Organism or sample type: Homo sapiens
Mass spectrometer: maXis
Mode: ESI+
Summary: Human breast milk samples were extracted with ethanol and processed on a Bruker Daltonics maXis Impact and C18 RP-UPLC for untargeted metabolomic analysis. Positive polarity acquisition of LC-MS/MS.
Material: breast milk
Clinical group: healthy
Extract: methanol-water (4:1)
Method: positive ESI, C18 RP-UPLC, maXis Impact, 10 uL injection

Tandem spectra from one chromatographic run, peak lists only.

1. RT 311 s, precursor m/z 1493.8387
436.2549 100
226.1190 98
381.2163 67
286.1397 62
399.2250 57
511.2869 54
624.3724 52
268.1303 50
1293.3757 33
1292.7125 32

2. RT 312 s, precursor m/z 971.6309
226.1176 100
183.1489 52
323.1748 49
211.1418 47
203.1221 47
354.1780 39
169.1321 37
453.2437 36
436.2554 35
327.1664 34

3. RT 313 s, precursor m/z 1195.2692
226.1188 100
268.1290 63
286.1397 54
436.2545 46
381.2114 45
183.1496 41
211.1446 40
399.2230 38
598.3019 33
511.2902 31

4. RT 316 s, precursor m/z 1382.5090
1363.7333 100
1364.7205 77
226.1172 60
410.2373 39
367.2370 37
480.3135 34
244.1644 32
1284.7087 32
889.5537 28
460.2218 26

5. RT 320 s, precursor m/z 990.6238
226.1175 100
183.1498 56
211.1440 47
227.1205 27
226.1570 26
323.1702 26
354.1736 26
598.3018 25
453.2458 24
309.1573 23

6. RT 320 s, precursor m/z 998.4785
226.1189 100
211.1455 75
183.1498 61
268.1316 56
323.1727 42
354.1740 40
309.1578 36
381.2084 33
197.1270 31
198.1265 30

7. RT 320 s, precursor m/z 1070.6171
226.1173 100
183.1490 72
211.1453 48
354.1766 47
436.2514 44
640.3820 34
624.3743 30
511.2870 26
227.1227 24
169.1310 21

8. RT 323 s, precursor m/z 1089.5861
226.1166 100
211.1431 51
624.3722 37
354.1744 36
436.2543 36
323.1737 35
268.1315 35
198.1210 32
257.1244 30
598.3003 29

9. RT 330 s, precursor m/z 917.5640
226.1182 100
211.1434 62
183.1493 52
198.1248 34
323.1717 34
245.1311 30
436.2530 27
110.0706 26
309.1554 23
325.1920 22

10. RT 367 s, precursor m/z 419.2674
265.1318 100
247.1210 61
229.1110 19
266.1371 14
283.1429 10
211.1007 8
248.1241 5
419.2694 2
284.1498 2
401.2533 2

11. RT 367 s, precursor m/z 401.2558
265.1320 100
247.1214 59
283.1434 16
266.1355 16
229.1099 16
211.0993 11
248.1272 6
284.1465 5
249.1539 5
247.0831 2

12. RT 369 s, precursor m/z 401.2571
265.1320 100
247.1210 37
211.0982 21
283.1442 16
229.1135 15
249.1521 7
309.1728 5
167.0262 4
248.1139 4
195.1244 4

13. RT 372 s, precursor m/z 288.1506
265.1318 100
247.1219 39
229.1120 23
266.1392 21
211.0997 17
283.1430 13
248.1298 13
247.1568 8
267.1280 7
232.9621 7

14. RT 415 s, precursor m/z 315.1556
275.1545 100
257.1434 39
293.1642 36
276.1560 10
269.0831 10
239.1296 9
309.1320 8
219.1781 6
105.0351 6
149.0590 5

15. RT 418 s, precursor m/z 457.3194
275.1530 100
293.1632 44
257.1425 23
276.1569 14
239.1321 13
294.1663 7
277.1861 6
311.1740 5

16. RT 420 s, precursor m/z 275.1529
275.1529 100
257.1439 25
239.1298 21
165.0054 4
259.1758 4
110.9746 3
258.1464 3
146.9946 3
240.1360 3
198.1140 3

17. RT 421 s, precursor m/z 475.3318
275.1532 100
293.1639 51
257.1417 29
239.1318 12
294.1633 10
276.1593 8
240.1351 7
457.3189 6
311.1746 5
357.2274 4

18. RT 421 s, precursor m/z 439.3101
275.1522 100
293.1655 30
257.1429 20
239.1364 16
276.1557 15
311.1779 4
201.1842 4
277.1551 3
188.9461 3
314.9923 3

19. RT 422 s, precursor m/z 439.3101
275.1526 100
293.1631 45
257.1436 15
276.1543 13
239.1282 11
258.1416 6
294.1652 5
311.1729 5
437.1909 4
317.1827 4

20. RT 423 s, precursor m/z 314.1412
275.1524 100
293.1615 29
239.1308 18
257.1434 16
105.0351 15
149.0597 12
276.1565 9
271.1033 8
221.0462 7
295.1759 6

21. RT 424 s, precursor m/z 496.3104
275.1533 100
293.1671 47
273.1176 23
309.1305 21
291.1284 19
257.1411 14
317.1686 12
272.1047 9
175.0365 8
239.1463 8

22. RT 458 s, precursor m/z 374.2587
337.2065 100
319.1966 62
355.2140 23
263.2369 23
109.0997 21
149.0102 21
167.0242 18
338.2033 16
245.2236 14
264.2403 12

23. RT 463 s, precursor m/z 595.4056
335.1898 100
317.1775 81
318.1808 19
336.1905 15
301.2013 7
337.2049 4
311.1903 2
319.1829 2
335.2688 2
244.1028 2

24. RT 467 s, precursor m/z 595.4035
335.1893 100
317.1785 79
318.1830 13
336.1903 10
131.0088 5
337.1941 4
339.2857 4
319.1626 4
207.0990 4
319.2137 4

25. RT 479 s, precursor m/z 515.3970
331.2146 100
387.2451 56
223.0485 56
231.1434 53
350.2572 33
313.2735 27
112.0299 22
313.2033 22
405.2519 21
350.7600 19

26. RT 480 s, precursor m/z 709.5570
353.2648 100
379.2825 94
380.2856 21
354.2698 18
184.0727 17
363.2571 3
231.1435 3
339.2170 3
204.0914 3
377.2670 3

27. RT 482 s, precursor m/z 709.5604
353.2666 100
379.2823 84
380.2853 22
354.2720 21
184.0739 21
343.1961 3
231.1447 3
363.2694 3
376.2758 3
184.1372 3

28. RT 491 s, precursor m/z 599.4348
337.2055 100
319.1951 32
338.2107 21
355.2154 14
320.1948 10
322.2314 4
321.2278 4
497.2756 4
325.2083 3
183.1066 3

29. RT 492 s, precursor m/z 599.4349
337.2057 100
355.2171 21
319.1982 15
338.2077 14
320.1970 5
356.2231 5
360.2200 3
339.2142 3
184.0794 3
340.2897 2

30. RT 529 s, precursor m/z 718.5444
577.5191 100
184.0735 62
578.5237 33
579.5241 16
282.2826 12
265.2620 9
121.1037 9
109.1025 7
308.2904 6
576.4944 5

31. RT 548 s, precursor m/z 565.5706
310.3123 100
282.2802 70
311.3172 19
283.2829 17
281.2969 12
309.3250 12
299.3074 11
327.3417 10
157.1012 4
194.9466 4

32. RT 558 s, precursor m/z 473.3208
361.1951 100
305.1300 48
249.0691 35
306.1330 18
417.2685 11
362.1996 8
307.1087 7
363.1812 6
203.0207 6
107.0850 5

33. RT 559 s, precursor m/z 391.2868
149.0242 100
389.2516 17
150.0260 13
184.0713 7
214.9155 7
209.0141 7
335.7612 6
248.1007 6
183.9566 5

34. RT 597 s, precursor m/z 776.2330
355.0700 100
299.0635 52
359.0263 41
371.1014 32
223.0642 29
356.0716 28
429.0882 26
167.0555 24
360.0313 19
357.0656 18

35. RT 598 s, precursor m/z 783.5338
184.0741 100
358.0734 16
399.2377 14
533.3318 14
361.0172 11
175.1354 11
765.4965 10
87.0459 10
185.0790 9
417.2469 9

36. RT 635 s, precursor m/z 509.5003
282.2796 100
254.2489 85
281.2954 22
299.3022 22
318.7975 19
271.2741 18
253.2693 16
95.0881 12
310.3083 12
363.8008 11

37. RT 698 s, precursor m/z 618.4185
540.0045 100
477.9874 87
247.2061 34
455.9817 31
249.2238 31
395.9700 30
413.9674 27
125.0494 26
415.9732 25
558.0583 25
